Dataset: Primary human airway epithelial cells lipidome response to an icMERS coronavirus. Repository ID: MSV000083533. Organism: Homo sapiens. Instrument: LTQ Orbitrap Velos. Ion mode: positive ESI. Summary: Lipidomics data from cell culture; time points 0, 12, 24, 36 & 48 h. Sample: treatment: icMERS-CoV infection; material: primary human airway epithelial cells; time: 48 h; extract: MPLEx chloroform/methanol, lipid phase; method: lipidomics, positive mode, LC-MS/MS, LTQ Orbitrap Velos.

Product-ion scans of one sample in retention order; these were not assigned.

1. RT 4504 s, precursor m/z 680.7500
```
356.4328 Th / 0.47
357.4109 Th / 1.00
358.4030 Th / 0.53
661.8030 Th / 0.01
662.7138 Th / 0.07
663.5978 Th / 0.03
```

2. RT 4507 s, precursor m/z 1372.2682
```
742.8358 Th / 0.07
769.7296 Th / 0.08
784.8207 Th / 0.66
785.7814 Th / 1.00
786.8221 Th / 0.08
811.2023 Th / 0.07
1066.0302 Th / 0.10
1189.3879 Th / 0.10
1247.2030 Th / 0.12
1312.9371 Th / 0.07
1314.7571 Th / 0.07
1318.3741 Th / 0.07
1354.5454 Th / 0.52
1355.5179 Th / 0.13
```

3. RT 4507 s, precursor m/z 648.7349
```
340.3918 Th / 0.01
648.7339 Th / 1.00
```

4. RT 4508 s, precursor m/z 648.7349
```
630.8735 Th / 1.00
```

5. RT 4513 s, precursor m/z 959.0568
```
356.2103 Th / 0.05
603.6397 Th / 0.19
631.6467 Th / 0.14
633.8025 Th / 0.05
657.7456 Th / 0.09
659.0786 Th / 0.06
659.7300 Th / 0.29
687.7872 Th / 0.04
898.9022 Th / 0.06
901.2441 Th / 0.03
924.0435 Th / 0.13
939.9481 Th / 0.05
941.0033 Th / 0.34
942.0576 Th / 1.00
```

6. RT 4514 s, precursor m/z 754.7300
```
363.3404 Th / 0.12
364.2342 Th / 0.79
365.3482 Th / 0.26
390.2863 Th / 1.00
391.3321 Th / 0.35
392.2855 Th / 0.41
608.7902 Th / 0.11
609.7084 Th / 0.46
623.7637 Th / 0.10
636.6641 Th / 0.11
637.8087 Th / 0.58
695.6404 Th / 0.21
736.6626 Th / 0.59
737.4252 Th / 0.15
```

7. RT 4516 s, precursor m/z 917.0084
```
129.1468 Th / 0.03
129.9511 Th / 0.03
176.0863 Th / 0.04
207.9147 Th / 0.03
317.3770 Th / 0.03
355.0752 Th / 0.03
356.1041 Th / 0.07
420.3074 Th / 0.03
603.5257 Th / 0.05
617.5529 Th / 0.08
806.3989 Th / 0.04
888.4474 Th / 0.03
917.0079 Th / 1.00
```

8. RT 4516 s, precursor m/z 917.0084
```
603.6603 Th / 0.14
604.9639 Th / 0.03
615.5985 Th / 0.04
617.6525 Th / 0.23
618.3073 Th / 0.03
650.9413 Th / 0.04
856.8040 Th / 0.04
858.0518 Th / 0.05
858.8452 Th / 0.05
871.1307 Th / 0.04
882.0121 Th / 0.10
898.4454 Th / 0.06
899.1404 Th / 0.55
900.1407 Th / 1.00
```

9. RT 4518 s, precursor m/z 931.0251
```
324.3602 Th / 0.02
352.3916 Th / 0.05
590.6580 Th / 0.02
604.6706 Th / 0.02
618.6873 Th / 0.30
619.6908 Th / 0.06
622.6812 Th / 0.03
632.7040 Th / 0.01
646.7181 Th / 0.15
647.7219 Th / 0.03
674.7502 Th / 0.02
913.0132 Th / 0.17
914.0162 Th / 0.07
931.0243 Th / 1.00
```

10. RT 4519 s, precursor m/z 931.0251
```
603.6251 Th / 0.24
604.8654 Th / 0.05
605.7031 Th / 0.15
618.8469 Th / 0.18
619.8250 Th / 0.10
629.6995 Th / 0.15
631.7086 Th / 0.59
646.8304 Th / 0.12
647.9039 Th / 0.06
913.2483 Th / 0.67
914.1628 Th / 1.00
```

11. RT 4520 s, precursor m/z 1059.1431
```
356.3612 Th / 0.04
397.3113 Th / 0.05
689.6518 Th / 0.06
874.5272 Th / 0.05
968.5182 Th / 0.05
974.3284 Th / 0.06
999.0688 Th / 0.10
999.8468 Th / 0.09
1001.3322 Th / 0.07
1006.2622 Th / 0.05
1023.1658 Th / 0.10
1024.2057 Th / 0.32
1041.1371 Th / 0.41
1042.1869 Th / 1.00
```

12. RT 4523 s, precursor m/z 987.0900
```
603.7339 Th / 0.12
631.6617 Th / 0.04
659.8992 Th / 0.04
661.6881 Th / 0.03
687.7745 Th / 0.28
715.9604 Th / 0.03
926.9541 Th / 0.05
950.9435 Th / 0.03
952.0706 Th / 0.06
957.0564 Th / 0.03
968.0839 Th / 0.08
969.2687 Th / 0.56
970.1333 Th / 1.00
970.7806 Th / 0.04
```

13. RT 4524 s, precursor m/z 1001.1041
```
255.2003 Th / 0.05
530.6779 Th / 0.05
631.7654 Th / 0.05
663.3125 Th / 0.05
734.9678 Th / 0.06
816.3906 Th / 0.05
941.0400 Th / 0.12
942.0114 Th / 0.07
943.1526 Th / 0.09
955.1917 Th / 0.06
957.2727 Th / 0.05
966.3766 Th / 0.15
983.1046 Th / 1.00
984.2314 Th / 0.52
```

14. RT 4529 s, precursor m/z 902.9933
```
577.6470 Th / 0.05
590.7852 Th / 0.05
591.8682 Th / 0.02
601.6801 Th / 0.03
603.6134 Th / 1.00
604.6240 Th / 0.02
605.7084 Th / 0.04
629.7012 Th / 0.03
646.8812 Th / 0.03
867.9480 Th / 0.02
884.4707 Th / 0.02
885.2319 Th / 0.17
886.0624 Th / 0.43
886.8699 Th / 0.01
```

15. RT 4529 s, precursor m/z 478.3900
```
102.1272 Th / 0.09
167.9939 Th / 0.03
241.0691 Th / 0.02
263.9012 Th / 0.03
304.9032 Th / 0.10
322.9130 Th / 0.29
332.2539 Th / 0.02
337.2745 Th / 0.05
359.8401 Th / 0.04
360.8369 Th / 0.25
404.7419 Th / 0.02
418.8527 Th / 0.15
419.8501 Th / 1.00
437.8561 Th / 0.02
```

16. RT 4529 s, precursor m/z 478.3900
```
337.2886 Th / 0.29
360.8565 Th / 0.13
418.3918 Th / 0.44
419.3844 Th / 0.17
420.0977 Th / 0.22
421.2585 Th / 0.20
422.2424 Th / 0.07
435.8558 Th / 0.10
442.3292 Th / 0.08
443.4337 Th / 0.17
459.5020 Th / 0.14
460.4158 Th / 1.00
461.4129 Th / 0.69
470.2752 Th / 0.13
```

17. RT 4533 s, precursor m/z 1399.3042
```
397.2007 Th / 0.09
464.5213 Th / 0.05
483.0076 Th / 0.05
532.7334 Th / 0.05
687.8228 Th / 0.07
738.6921 Th / 0.05
746.7463 Th / 0.05
769.7013 Th / 0.05
861.7714 Th / 0.05
1123.2196 Th / 0.05
1301.5779 Th / 0.09
1346.1039 Th / 0.06
1382.5944 Th / 0.24
1383.5588 Th / 1.00
```

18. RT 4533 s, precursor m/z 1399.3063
```
297.2843 Th / 0.05
449.4504 Th / 0.07
545.7863 Th / 0.05
665.8396 Th / 0.05
784.8676 Th / 0.05
822.0662 Th / 0.05
850.1488 Th / 0.07
885.9663 Th / 0.06
889.8956 Th / 0.06
954.0699 Th / 0.05
1158.3278 Th / 0.04
1226.3027 Th / 0.06
1312.5187 Th / 0.05
1382.3215 Th / 1.00
```

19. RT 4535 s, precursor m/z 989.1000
```
356.4373 Th / 0.04
577.7656 Th / 0.04
603.6320 Th / 0.04
605.5778 Th / 0.04
687.8486 Th / 0.06
688.7235 Th / 0.05
689.7968 Th / 0.16
929.0596 Th / 0.12
929.9464 Th / 0.03
970.3813 Th / 0.08
971.3246 Th / 0.52
972.1237 Th / 1.00
972.7365 Th / 0.03
989.1128 Th / 0.52
```

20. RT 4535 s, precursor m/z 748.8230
```
124.9994 Th / 0.03
184.0721 Th / 0.57
185.0758 Th / 0.07
186.0772 Th / 0.02
254.2824 Th / 0.03
282.3142 Th / 0.09
300.3239 Th / 1.00
324.3597 Th / 0.02
338.3757 Th / 0.30
352.3928 Th / 0.02
660.7343 Th / 0.03
692.7619 Th / 0.02
730.8145 Th / 0.02
748.8278 Th / 0.13
```

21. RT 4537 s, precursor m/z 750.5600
```
300.3161 Th / 0.68
301.3403 Th / 0.89
338.3920 Th / 0.27
361.4019 Th / 0.11
390.3293 Th / 0.51
619.7894 Th / 0.10
652.8109 Th / 0.22
661.9321 Th / 0.24
663.0947 Th / 0.14
690.6494 Th / 0.20
707.6084 Th / 0.81
731.9517 Th / 0.55
732.8159 Th / 1.00
733.6398 Th / 0.20
```

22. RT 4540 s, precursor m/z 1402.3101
```
798.7822 Th / 0.08
799.8258 Th / 0.10
814.9473 Th / 0.08
826.8995 Th / 0.07
840.9226 Th / 0.08
841.8672 Th / 0.12
869.7633 Th / 0.08
971.1210 Th / 0.11
1112.0061 Th / 0.08
1122.6547 Th / 0.09
1261.1515 Th / 0.09
1342.5884 Th / 0.16
1384.8826 Th / 0.68
1385.6304 Th / 1.00
```

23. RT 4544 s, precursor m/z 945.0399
```
95.0843 Th / 0.07
97.1010 Th / 0.11
111.1163 Th / 0.13
167.1313 Th / 0.06
223.0917 Th / 0.06
245.1393 Th / 0.06
322.3701 Th / 0.07
378.3767 Th / 0.06
518.7866 Th / 0.08
594.4196 Th / 0.06
616.1932 Th / 0.07
909.6640 Th / 0.06
945.0408 Th / 1.00
```

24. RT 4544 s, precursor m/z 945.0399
```
356.2347 Th / 0.03
629.7266 Th / 0.02
631.7513 Th / 0.02
645.8455 Th / 0.03
885.1327 Th / 0.04
885.8729 Th / 0.03
886.7107 Th / 0.04
900.3573 Th / 0.03
908.8242 Th / 0.03
909.9241 Th / 0.03
915.3798 Th / 0.02
926.4572 Th / 0.13
927.2673 Th / 0.27
928.1067 Th / 1.00
```

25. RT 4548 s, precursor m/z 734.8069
```
124.9989 Th / 0.02
184.0722 Th / 1.00
185.0756 Th / 0.02
186.0771 Th / 0.01
282.3141 Th / 0.01
300.3241 Th / 0.02
310.3449 Th / 0.02
328.3553 Th / 0.87
338.3754 Th / 0.03
356.3864 Th / 0.21
370.4002 Th / 0.01
412.4480 Th / 0.01
580.6364 Th / 0.01
734.8096 Th / 0.10
```

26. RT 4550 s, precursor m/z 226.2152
```
100.1055 Th / 0.19
114.1372 Th / 0.02
127.1487 Th / 0.03
140.1654 Th / 0.02
141.1532 Th / 0.09
143.1450 Th / 0.02
150.1669 Th / 0.16
166.1845 Th / 0.22
167.1949 Th / 1.00
183.1934 Th / 0.03
185.1735 Th / 0.03
198.1906 Th / 0.04
208.2663 Th / 0.34
209.2637 Th / 0.14
```

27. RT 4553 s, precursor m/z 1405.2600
```
587.7590 Th / 0.18
799.9193 Th / 0.33
814.5413 Th / 0.20
1025.0145 Th / 0.17
1026.3236 Th / 0.21
1148.8778 Th / 0.20
1197.3668 Th / 0.35
1317.3782 Th / 0.23
1345.6897 Th / 0.28
1348.5419 Th / 0.19
1359.9508 Th / 0.18
1386.7411 Th / 0.35
1387.7035 Th / 1.00
1388.3956 Th / 0.29
```

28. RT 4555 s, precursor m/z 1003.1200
```
564.9232 Th / 0.12
648.8119 Th / 0.10
702.7941 Th / 0.10
703.9436 Th / 0.17
747.0334 Th / 0.19
833.9799 Th / 0.10
844.8060 Th / 0.09
846.7867 Th / 0.09
869.3275 Th / 0.15
900.9965 Th / 0.13
944.5146 Th / 0.30
985.0649 Th / 0.87
986.0167 Th / 1.00
995.1489 Th / 0.11
```

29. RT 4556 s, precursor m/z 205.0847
```
116.8839 Th / 1.00
```

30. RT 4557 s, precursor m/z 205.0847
```
95.0942 Th / 0.05
106.9026 Th / 0.07
135.0759 Th / 0.07
144.0942 Th / 0.04
149.0925 Th / 1.00
152.0650 Th / 0.03
161.1598 Th / 0.08
163.0272 Th / 0.24
177.2211 Th / 0.19
186.1555 Th / 0.12
187.2086 Th / 0.86
188.0931 Th / 0.08
202.1462 Th / 0.13
203.0292 Th / 0.08
```

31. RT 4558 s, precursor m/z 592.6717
```
591.6604 Th / 0.29
592.2957 Th / 0.01
592.3829 Th / 0.01
592.4258 Th / 0.01
592.4679 Th / 0.01
592.5139 Th / 0.01
592.6713 Th / 1.00
592.8618 Th / 0.01
592.9048 Th / 0.01
592.9463 Th / 0.01
592.9927 Th / 0.01
```

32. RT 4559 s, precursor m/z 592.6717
```
574.5621 Th / 1.00
575.4777 Th / 0.79
```

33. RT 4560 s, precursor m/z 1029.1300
```
658.8504 Th / 0.07
678.7342 Th / 0.06
701.8167 Th / 0.06
745.0326 Th / 0.06
924.3119 Th / 0.08
969.0760 Th / 0.22
972.2084 Th / 0.08
987.1586 Th / 0.12
993.6462 Th / 0.12
994.2717 Th / 0.09
997.2747 Th / 0.15
1010.5880 Th / 0.12
1011.2823 Th / 0.93
1012.1873 Th / 1.00
```

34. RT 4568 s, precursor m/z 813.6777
```
184.1134 Th / 1.00
185.2035 Th / 0.03
208.1113 Th / 0.02
390.3743 Th / 0.02
391.3100 Th / 0.02
606.6508 Th / 0.03
715.9010 Th / 0.02
726.6600 Th / 0.05
737.8331 Th / 0.02
753.4956 Th / 0.05
754.5297 Th / 0.05
755.5864 Th / 0.03
795.8149 Th / 0.36
797.0150 Th / 0.04
```

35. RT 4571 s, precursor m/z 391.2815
```
71.0992 Th / 0.12
113.0490 Th / 0.34
148.9775 Th / 0.86
166.9622 Th / 0.19
259.0913 Th / 0.01
261.0117 Th / 0.15
279.1245 Th / 1.00
279.9543 Th / 0.01
331.1247 Th / 0.02
349.1876 Th / 0.01
373.3111 Th / 0.09
```

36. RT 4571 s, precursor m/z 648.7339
```
312.3608 Th / 0.01
340.3916 Th / 0.01
648.7339 Th / 1.00
```

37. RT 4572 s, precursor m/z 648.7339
```
630.7197 Th / 1.00
```

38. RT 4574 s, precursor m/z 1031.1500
```
452.5136 Th / 0.08
537.7994 Th / 0.10
707.5621 Th / 0.07
790.9238 Th / 0.07
838.6395 Th / 0.08
945.8711 Th / 0.06
956.7136 Th / 0.08
971.0018 Th / 0.21
972.0685 Th / 0.08
995.1422 Th / 0.08
1000.9862 Th / 0.18
1013.1667 Th / 0.68
1014.1947 Th / 1.00
1015.0206 Th / 0.07
```

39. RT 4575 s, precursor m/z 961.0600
```
605.7035 Th / 0.07
646.9711 Th / 0.07
647.9366 Th / 0.30
648.9136 Th / 0.14
660.5830 Th / 0.10
661.7864 Th / 0.26
687.7425 Th / 0.07
900.8209 Th / 0.08
901.9445 Th / 0.09
925.8715 Th / 0.26
942.2211 Th / 0.45
943.1138 Th / 0.45
944.0441 Th / 1.00
945.0151 Th / 0.12
```

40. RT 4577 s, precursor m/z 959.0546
```
356.3695 Th / 0.05
603.6418 Th / 0.11
631.7675 Th / 0.05
646.8494 Th / 0.33
647.9470 Th / 0.22
657.7761 Th / 0.05
659.7458 Th / 0.24
924.1226 Th / 0.05
940.2782 Th / 0.07
941.1998 Th / 0.57
942.1953 Th / 1.00
942.9492 Th / 0.06
```

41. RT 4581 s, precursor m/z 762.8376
```
124.9991 Th / 0.02
184.0723 Th / 1.00
185.0760 Th / 0.18
186.0766 Th / 0.08
300.3242 Th / 0.01
338.3760 Th / 0.02
356.3866 Th / 0.62
762.8413 Th / 0.11
```

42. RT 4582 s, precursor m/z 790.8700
```
121.0272 Th / 0.02
124.9984 Th / 0.02
133.0849 Th / 0.02
184.0721 Th / 1.00
185.0757 Th / 0.21
186.0767 Th / 0.08
282.3137 Th / 0.02
300.3240 Th / 0.97
338.3756 Th / 0.13
605.5471 Th / 0.07
660.7366 Th / 0.02
702.7862 Th / 0.01
772.8542 Th / 0.03
790.8695 Th / 0.56
```

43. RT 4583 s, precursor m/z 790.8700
```
184.0239 Th / 0.04
185.0258 Th / 0.01
186.0807 Th / 0.01
282.3043 Th / 0.02
300.2969 Th / 1.00
300.9554 Th / 0.05
591.3126 Th / 0.01
605.6205 Th / 0.49
660.9099 Th / 0.01
702.9337 Th / 0.01
731.4979 Th / 0.01
732.7167 Th / 0.01
772.8525 Th / 0.09
773.8671 Th / 0.05
```

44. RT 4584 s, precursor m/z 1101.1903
```
788.8053 Th / 0.02
818.8639 Th / 0.05
918.1301 Th / 0.03
941.8796 Th / 0.01
1041.8483 Th / 0.12
1042.9504 Th / 0.06
1048.5548 Th / 0.02
1065.1101 Th / 0.01
1066.1815 Th / 0.03
1069.0908 Th / 0.01
1083.2003 Th / 0.11
1084.3196 Th / 1.00
1084.9618 Th / 0.05
1094.9199 Th / 0.01
```

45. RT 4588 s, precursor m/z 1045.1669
```
501.3145 Th / 0.13
561.5140 Th / 0.07
563.7120 Th / 0.07
785.1753 Th / 0.07
877.9302 Th / 0.10
924.0250 Th / 0.09
927.5009 Th / 0.12
961.4167 Th / 0.09
969.2648 Th / 0.06
985.4458 Th / 0.23
1010.4167 Th / 0.14
1027.0984 Th / 0.80
1028.0383 Th / 1.00
1028.8700 Th / 0.17
```

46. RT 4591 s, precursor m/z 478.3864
```
99.8865 Th / 0.03
102.1275 Th / 0.03
252.7255 Th / 0.03
263.9001 Th / 0.08
281.9100 Th / 0.06
304.9023 Th / 0.17
322.9124 Th / 0.35
358.9535 Th / 0.03
359.8433 Th / 0.05
360.8365 Th / 0.43
418.8542 Th / 0.15
419.8496 Th / 1.00
420.3849 Th / 0.03
437.8557 Th / 0.05
```

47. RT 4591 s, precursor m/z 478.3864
```
337.3909 Th / 0.22
361.0142 Th / 0.11
375.3529 Th / 0.06
415.4313 Th / 0.10
418.2299 Th / 0.24
419.2108 Th / 0.25
420.2406 Th / 0.24
433.4845 Th / 0.10
434.4085 Th / 0.06
436.3468 Th / 0.19
442.4847 Th / 0.09
443.6829 Th / 0.07
460.4087 Th / 1.00
461.4020 Th / 0.44
```

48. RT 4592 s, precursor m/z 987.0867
```
356.2140 Th / 0.03
603.7273 Th / 0.06
631.6986 Th / 0.05
687.6994 Th / 0.08
829.1503 Th / 0.02
923.9497 Th / 0.03
926.8740 Th / 0.05
943.0198 Th / 0.03
951.0148 Th / 0.02
952.1278 Th / 0.02
968.2332 Th / 0.05
969.3065 Th / 0.30
970.1531 Th / 1.00
970.9818 Th / 0.02
```

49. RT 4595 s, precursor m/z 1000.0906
```
451.5387 Th / 0.07
476.5210 Th / 0.06
636.6697 Th / 0.07
701.8217 Th / 0.09
760.6725 Th / 0.07
897.0271 Th / 0.10
926.9220 Th / 0.08
940.8816 Th / 0.07
943.3463 Th / 0.12
955.0371 Th / 0.07
959.0719 Th / 0.07
966.0677 Th / 0.10
983.1327 Th / 1.00
984.1322 Th / 0.89
```

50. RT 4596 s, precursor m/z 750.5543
```
361.2964 Th / 0.09
364.3880 Th / 0.05
390.2776 Th / 0.30
412.2863 Th / 0.05
609.6895 Th / 0.09
626.6578 Th / 0.11
627.6664 Th / 0.05
652.7527 Th / 0.07
690.5955 Th / 0.07
707.5699 Th / 1.00
732.1420 Th / 0.08
732.7651 Th / 0.35
733.6058 Th / 0.07
741.7418 Th / 0.05
```

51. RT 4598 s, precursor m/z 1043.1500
```
645.0309 Th / 0.09
769.3054 Th / 0.08
777.0935 Th / 0.08
790.8292 Th / 0.13
893.9514 Th / 0.06
945.0820 Th / 0.06
980.4803 Th / 0.06
983.0333 Th / 0.16
1007.2606 Th / 0.12
1008.2697 Th / 0.15
1009.4807 Th / 0.09
1012.4467 Th / 0.12
1025.1665 Th / 0.96
1026.2269 Th / 1.00
```

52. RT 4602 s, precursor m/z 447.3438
```
85.1202 Th / 0.17
99.1231 Th / 0.13
141.0988 Th / 0.64
148.9945 Th / 0.04
289.0889 Th / 1.00
307.1800 Th / 0.33
387.1892 Th / 0.02
429.4312 Th / 0.04
430.3243 Th / 0.02
431.1606 Th / 0.09
```

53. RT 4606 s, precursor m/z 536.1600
```
149.0439 Th / 0.42
167.0544 Th / 0.13
221.0828 Th / 0.11
223.0620 Th / 0.10
281.0494 Th / 0.62
299.0599 Th / 1.00
320.9173 Th / 0.09
341.0157 Th / 0.09
344.9738 Th / 0.13
359.0264 Th / 0.15
415.0341 Th / 0.58
417.8544 Th / 0.24
476.8673 Th / 0.57
503.1051 Th / 0.10
```

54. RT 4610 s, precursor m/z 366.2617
```
239.0505 Th / 0.06
265.3308 Th / 0.07
279.2408 Th / 0.12
282.3221 Th / 0.06
306.2587 Th / 0.41
307.2759 Th / 0.10
308.1726 Th / 0.12
320.2668 Th / 0.08
321.3286 Th / 0.08
322.2034 Th / 0.06
323.1859 Th / 0.16
324.1427 Th / 0.14
348.2595 Th / 1.00
349.2946 Th / 0.43
```

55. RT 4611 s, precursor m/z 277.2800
```
132.1620 Th / 0.37
146.1498 Th / 1.00
203.1543 Th / 0.02
217.1999 Th / 0.02
221.1728 Th / 0.02
231.1734 Th / 0.02
235.2012 Th / 0.02
241.2341 Th / 0.01
259.2085 Th / 0.12
260.1725 Th / 0.01
```

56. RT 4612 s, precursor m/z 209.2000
```
135.1252 Th / 0.05
139.1388 Th / 0.04
147.1074 Th / 0.02
148.9971 Th / 0.72
149.8776 Th / 0.02
151.1586 Th / 0.05
153.1584 Th / 0.03
163.1531 Th / 0.07
165.1664 Th / 0.02
167.0731 Th / 0.30
168.1009 Th / 0.07
182.2241 Th / 0.10
191.0656 Th / 1.00
192.1163 Th / 0.07
```

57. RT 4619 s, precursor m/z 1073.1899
```
704.8015 Th / 0.09
747.7524 Th / 0.09
799.6162 Th / 0.11
922.9083 Th / 0.08
928.7548 Th / 0.09
971.0067 Th / 0.17
1012.9863 Th / 0.09
1013.9926 Th / 0.27
1014.9058 Th / 0.14
1043.5870 Th / 0.10
1045.2753 Th / 0.11
1055.1871 Th / 0.80
1056.3325 Th / 1.00
1063.8217 Th / 0.10
```

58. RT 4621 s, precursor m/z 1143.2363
```
778.9827 Th / 0.12
808.7159 Th / 0.25
885.2627 Th / 0.36
891.6597 Th / 0.38
1067.3081 Th / 0.30
1084.3198 Th / 0.22
1086.4255 Th / 0.14
1090.4004 Th / 0.15
1100.3506 Th / 0.16
1107.1160 Th / 0.20
1107.9713 Th / 0.19
1109.4829 Th / 0.17
1125.3674 Th / 0.43
1126.4059 Th / 1.00
```

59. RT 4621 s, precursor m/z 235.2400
```
105.0328 Th / 0.03
109.1007 Th / 0.01
118.1219 Th / 1.00
179.1056 Th / 0.03
207.0788 Th / 0.03
217.1938 Th / 0.02
```

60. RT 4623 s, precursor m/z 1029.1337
```
536.9763 Th / 0.04
705.8004 Th / 0.05
764.0745 Th / 0.05
858.3400 Th / 0.07
881.7307 Th / 0.04
944.9814 Th / 0.04
968.9664 Th / 0.11
969.8330 Th / 0.04
976.3325 Th / 0.04
993.6101 Th / 0.04
1009.2401 Th / 0.04
1011.1237 Th / 0.82
1012.2659 Th / 1.00
1020.5410 Th / 0.04
```

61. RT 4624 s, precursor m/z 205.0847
```
107.0858 Th / 0.81
131.9030 Th / 0.66
145.1007 Th / 0.86
149.1319 Th / 1.00
180.2062 Th / 0.62
```

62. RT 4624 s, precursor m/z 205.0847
```
119.1463 Th / 0.12
130.1092 Th / 0.05
133.0352 Th / 0.10
135.1499 Th / 0.14
143.0765 Th / 0.04
145.0288 Th / 0.18
147.1750 Th / 0.12
149.0276 Th / 1.00
149.9679 Th / 0.11
159.0985 Th / 0.18
169.0259 Th / 0.07
176.0332 Th / 0.04
187.1765 Th / 0.76
188.1707 Th / 0.15
```

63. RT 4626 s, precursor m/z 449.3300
```
141.0791 Th / 0.51
142.1458 Th / 0.19
290.2441 Th / 0.33
291.2446 Th / 0.52
308.2354 Th / 0.19
309.3089 Th / 0.20
389.3252 Th / 0.37
391.4827 Th / 0.18
406.1701 Th / 0.11
407.2158 Th / 0.11
413.4437 Th / 0.16
431.3412 Th / 1.00
432.4076 Th / 0.35
433.1923 Th / 0.16
```

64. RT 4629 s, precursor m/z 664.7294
```
551.3581 Th / 0.04
552.4604 Th / 0.15
607.5601 Th / 0.14
608.5195 Th / 1.00
629.7820 Th / 0.04
646.8671 Th / 0.68
647.8855 Th / 0.44
```

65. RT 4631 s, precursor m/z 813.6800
```
184.0089 Th / 1.00
184.9782 Th / 0.02
207.9960 Th / 0.04
606.6172 Th / 0.03
628.7529 Th / 0.02
726.6431 Th / 0.04
728.8087 Th / 0.03
751.8306 Th / 0.02
753.6693 Th / 0.05
754.6392 Th / 0.04
755.7136 Th / 0.06
778.6622 Th / 0.02
795.7289 Th / 0.40
796.7294 Th / 0.04
```

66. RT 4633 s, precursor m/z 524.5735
```
268.3181 Th / 0.24
464.5291 Th / 0.09
465.4852 Th / 0.07
506.6189 Th / 1.00
507.6171 Th / 0.38
```

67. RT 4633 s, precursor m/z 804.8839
```
124.9991 Th / 0.05
184.0720 Th / 1.00
185.0762 Th / 0.11
282.3120 Th / 0.05
296.3290 Th / 0.12
300.3240 Th / 0.45
310.3434 Th / 0.04
338.3749 Th / 0.06
340.3930 Th / 0.05
356.3850 Th / 0.21
470.5496 Th / 0.03
491.7111 Th / 0.03
786.8835 Th / 0.07
804.8892 Th / 0.59
```

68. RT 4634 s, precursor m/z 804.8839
```
184.0179 Th / 0.02
300.3316 Th / 0.04
356.4030 Th / 1.00
357.3604 Th / 0.02
591.5607 Th / 0.01
680.8163 Th / 0.02
681.6954 Th / 0.01
744.8430 Th / 0.01
745.7129 Th / 0.02
746.7051 Th / 0.05
760.5688 Th / 0.01
761.6510 Th / 0.05
786.8995 Th / 0.08
787.8055 Th / 0.06
```

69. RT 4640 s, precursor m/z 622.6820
```
356.4124 Th / 0.09
562.3103 Th / 0.09
563.2711 Th / 0.05
564.5302 Th / 0.05
565.3807 Th / 0.03
604.7662 Th / 1.00
605.6013 Th / 0.15
```

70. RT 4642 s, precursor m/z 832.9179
```
124.9983 Th / 0.03
184.0722 Th / 1.00
185.0759 Th / 0.12
186.0772 Th / 0.02
272.2933 Th / 0.02
296.3285 Th / 0.02
300.3246 Th / 0.16
328.3557 Th / 0.03
338.3757 Th / 0.26
356.3867 Th / 0.04
744.8334 Th / 0.02
745.4645 Th / 0.03
814.9122 Th / 0.04
832.9179 Th / 0.65
```

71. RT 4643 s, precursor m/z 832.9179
```
183.9975 Th / 0.08
282.2513 Th / 0.04
300.2862 Th / 1.00
300.9722 Th / 0.04
355.0676 Th / 0.06
356.1002 Th / 0.08
678.8297 Th / 0.03
744.9050 Th / 0.04
745.6398 Th / 0.03
772.7478 Th / 0.03
773.6528 Th / 0.07
774.6852 Th / 0.03
814.8875 Th / 0.21
815.8500 Th / 0.11
```

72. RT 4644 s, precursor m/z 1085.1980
```
464.4907 Th / 0.07
751.5503 Th / 0.09
775.6298 Th / 0.07
818.9323 Th / 0.07
829.2119 Th / 0.10
1023.1948 Th / 0.11
1025.0861 Th / 0.14
1027.4856 Th / 0.08
1036.9880 Th / 0.08
1048.8566 Th / 0.13
1050.1263 Th / 0.16
1066.6287 Th / 0.12
1067.4868 Th / 0.56
1068.3441 Th / 1.00
```

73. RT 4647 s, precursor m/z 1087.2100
```
509.4359 Th / 0.06
725.5918 Th / 0.07
746.6337 Th / 0.06
835.6515 Th / 0.08
933.0363 Th / 0.06
1000.5966 Th / 0.06
1028.0930 Th / 0.16
1029.5442 Th / 0.15
1043.8199 Th / 0.07
1052.2917 Th / 0.07
1053.0316 Th / 0.05
1069.1155 Th / 0.44
1070.2551 Th / 0.32
1087.2036 Th / 1.00
```

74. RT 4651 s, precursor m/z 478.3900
```
106.8958 Th / 0.02
123.1146 Th / 0.02
245.8869 Th / 0.02
254.1519 Th / 0.02
304.9027 Th / 0.15
322.9124 Th / 0.27
337.2712 Th / 0.04
346.2921 Th / 0.02
360.8365 Th / 0.28
409.4092 Th / 0.02
418.8528 Th / 0.14
419.8501 Th / 1.00
445.9485 Th / 0.02
```

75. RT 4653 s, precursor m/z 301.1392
```
216.8882 Th / 0.01
234.8981 Th / 0.01
240.2304 Th / 0.07
245.0778 Th / 0.01
258.8977 Th / 0.04
276.8151 Th / 0.01
276.9077 Th / 0.03
277.8240 Th / 0.03
282.3142 Th / 0.02
283.2012 Th / 0.01
294.8266 Th / 0.01
301.1394 Th / 1.00
```

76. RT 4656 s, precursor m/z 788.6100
```
183.9911 Th / 1.00
184.9109 Th / 0.06
504.4589 Th / 0.02
506.4284 Th / 0.01
524.5554 Th / 0.01
603.6533 Th / 0.22
647.6564 Th / 0.02
728.1036 Th / 0.01
728.8323 Th / 0.02
730.6580 Th / 0.03
745.6827 Th / 0.01
769.8849 Th / 0.03
770.7927 Th / 0.08
771.7229 Th / 0.04
```

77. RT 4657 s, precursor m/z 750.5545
```
361.3477 Th / 0.05
390.4056 Th / 0.32
412.3660 Th / 0.15
459.4016 Th / 0.05
578.8004 Th / 0.05
579.7974 Th / 0.08
587.7506 Th / 0.05
609.6526 Th / 0.09
626.6815 Th / 0.16
627.7333 Th / 0.05
690.5034 Th / 0.06
707.5742 Th / 1.00
732.0940 Th / 0.07
732.8484 Th / 0.24
```

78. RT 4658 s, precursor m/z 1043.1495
```
790.3077 Th / 0.09
810.7649 Th / 0.07
831.5846 Th / 0.14
857.2607 Th / 0.08
954.4629 Th / 0.08
958.5938 Th / 0.09
980.3759 Th / 0.12
983.2191 Th / 0.18
983.9586 Th / 0.13
986.2936 Th / 0.10
1006.8945 Th / 0.17
1011.1864 Th / 0.10
1025.1587 Th / 1.00
1026.0836 Th / 0.67
```

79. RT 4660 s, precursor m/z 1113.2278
```
532.5143 Th / 0.20
566.4688 Th / 0.21
746.0371 Th / 0.18
797.5485 Th / 0.22
808.9885 Th / 0.19
830.1204 Th / 0.20
875.9100 Th / 0.22
1028.9155 Th / 0.18
1039.9233 Th / 0.21
1053.1267 Th / 0.29
1055.2285 Th / 0.28
1077.2368 Th / 0.18
1095.2900 Th / 1.00
1096.5283 Th / 0.59
```

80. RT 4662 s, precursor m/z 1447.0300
```
853.7256 Th / 0.66
854.6674 Th / 0.48
860.8475 Th / 0.32
871.2057 Th / 0.59
871.8813 Th / 0.78
872.6650 Th / 1.00
899.6035 Th / 0.37
900.7524 Th / 0.25
1385.6697 Th / 0.25
1387.6283 Th / 0.31
1389.2250 Th / 0.49
1405.6429 Th / 0.43
1428.8776 Th / 0.73
1429.8599 Th / 0.87
```

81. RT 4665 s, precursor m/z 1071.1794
```
249.0402 Th / 0.05
280.9972 Th / 0.05
549.4333 Th / 0.06
702.1910 Th / 0.06
715.8439 Th / 0.05
907.9839 Th / 0.06
992.8768 Th / 0.07
1008.7306 Th / 0.06
1011.0619 Th / 0.09
1012.0314 Th / 0.08
1035.2208 Th / 0.06
1053.1273 Th / 0.36
1054.2163 Th / 1.00
1062.2515 Th / 0.06
```

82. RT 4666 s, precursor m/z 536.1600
```
149.0440 Th / 0.47
167.0544 Th / 0.13
221.0829 Th / 0.10
223.0623 Th / 0.10
281.0494 Th / 0.65
299.0600 Th / 1.00
320.9177 Th / 0.10
341.0155 Th / 0.09
344.9740 Th / 0.14
359.0263 Th / 0.15
415.0341 Th / 0.56
417.8544 Th / 0.31
451.8604 Th / 0.08
476.8674 Th / 0.56
```

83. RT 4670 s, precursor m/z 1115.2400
```
512.3994 Th / 0.26
674.5159 Th / 0.40
765.3828 Th / 0.40
788.6866 Th / 0.25
832.7299 Th / 0.56
903.7854 Th / 0.28
928.5883 Th / 0.65
997.1833 Th / 0.26
1056.3528 Th / 0.55
1067.0685 Th / 0.27
1095.4666 Th / 0.31
1097.2100 Th / 1.00
1098.2515 Th / 0.26
1107.3088 Th / 0.29
```

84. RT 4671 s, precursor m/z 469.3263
```
329.2602 Th / 0.44
385.2102 Th / 0.20
395.3324 Th / 0.09
408.4973 Th / 0.13
409.3457 Th / 0.59
410.2884 Th / 0.28
411.2986 Th / 0.10
425.4032 Th / 0.09
427.3571 Th / 0.15
428.1487 Th / 0.09
433.4067 Th / 0.12
450.5468 Th / 0.21
451.4268 Th / 1.00
452.4237 Th / 0.68
```

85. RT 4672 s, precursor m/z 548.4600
```
362.2565 Th / 0.07
471.4015 Th / 0.06
472.4563 Th / 0.07
475.3502 Th / 0.49
488.3658 Th / 0.22
489.2814 Th / 0.07
490.3838 Th / 0.09
506.3720 Th / 0.10
512.4251 Th / 0.08
513.5182 Th / 0.08
530.5540 Th / 1.00
531.5275 Th / 0.72
532.5588 Th / 0.07
539.9440 Th / 0.08
```

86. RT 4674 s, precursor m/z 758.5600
```
184.0595 Th / 1.00
281.0760 Th / 0.40
341.0206 Th / 0.05
355.1477 Th / 0.06
364.2990 Th / 0.10
392.3566 Th / 0.16
415.1713 Th / 0.05
429.1597 Th / 0.23
503.2610 Th / 0.36
504.2372 Th / 0.05
617.7028 Th / 0.21
698.6519 Th / 0.05
740.6184 Th / 0.23
741.7498 Th / 0.07
```

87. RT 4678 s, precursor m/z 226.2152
```
100.1225 Th / 0.19
127.1618 Th / 0.03
150.1184 Th / 0.20
150.9142 Th / 0.02
153.1968 Th / 0.02
166.1046 Th / 0.44
167.1396 Th / 1.00
168.0162 Th / 0.09
169.1115 Th / 0.04
183.1465 Th / 0.03
184.1811 Th / 0.08
185.0660 Th / 0.03
208.1400 Th / 0.25
209.2224 Th / 0.13
```

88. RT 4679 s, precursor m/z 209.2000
```
110.1027 Th / 0.02
113.1508 Th / 0.03
139.1570 Th / 0.07
149.0781 Th / 0.83
150.0778 Th / 0.02
151.1608 Th / 0.02
153.1487 Th / 0.06
155.2020 Th / 0.01
163.1563 Th / 0.05
166.1749 Th / 0.04
167.0784 Th / 0.59
168.0038 Th / 0.04
191.1219 Th / 1.00
192.1402 Th / 0.08
```

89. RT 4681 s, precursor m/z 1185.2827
```
546.4773 Th / 0.07
560.4369 Th / 0.06
742.1169 Th / 0.06
819.6205 Th / 0.07
851.7769 Th / 0.06
945.1139 Th / 0.06
1100.0907 Th / 0.14
1125.4916 Th / 0.13
1139.7788 Th / 0.10
1149.4026 Th / 0.16
1167.1362 Th / 0.49
1168.3632 Th / 0.55
1169.2729 Th / 0.06
1185.2844 Th / 1.00
```

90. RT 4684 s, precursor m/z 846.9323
```
184.1489 Th / 0.03
356.4303 Th / 1.00
547.5947 Th / 0.04
549.6978 Th / 0.04
575.6776 Th / 0.07
576.7300 Th / 0.03
577.7896 Th / 0.03
590.7419 Th / 0.04
603.6370 Th / 0.03
661.8149 Th / 0.09
758.8705 Th / 0.02
787.4114 Th / 0.05
829.0214 Th / 0.21
830.1261 Th / 0.15
```

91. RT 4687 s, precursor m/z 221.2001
```
109.1331 Th / 0.06
137.1364 Th / 0.13
150.1574 Th / 0.05
160.0885 Th / 0.06
161.1153 Th / 0.19
162.0681 Th / 0.05
163.1419 Th / 0.09
165.0600 Th / 0.10
175.2209 Th / 0.14
179.1366 Th / 0.36
185.1453 Th / 0.06
193.1608 Th / 0.13
203.1447 Th / 1.00
204.1490 Th / 0.07
```
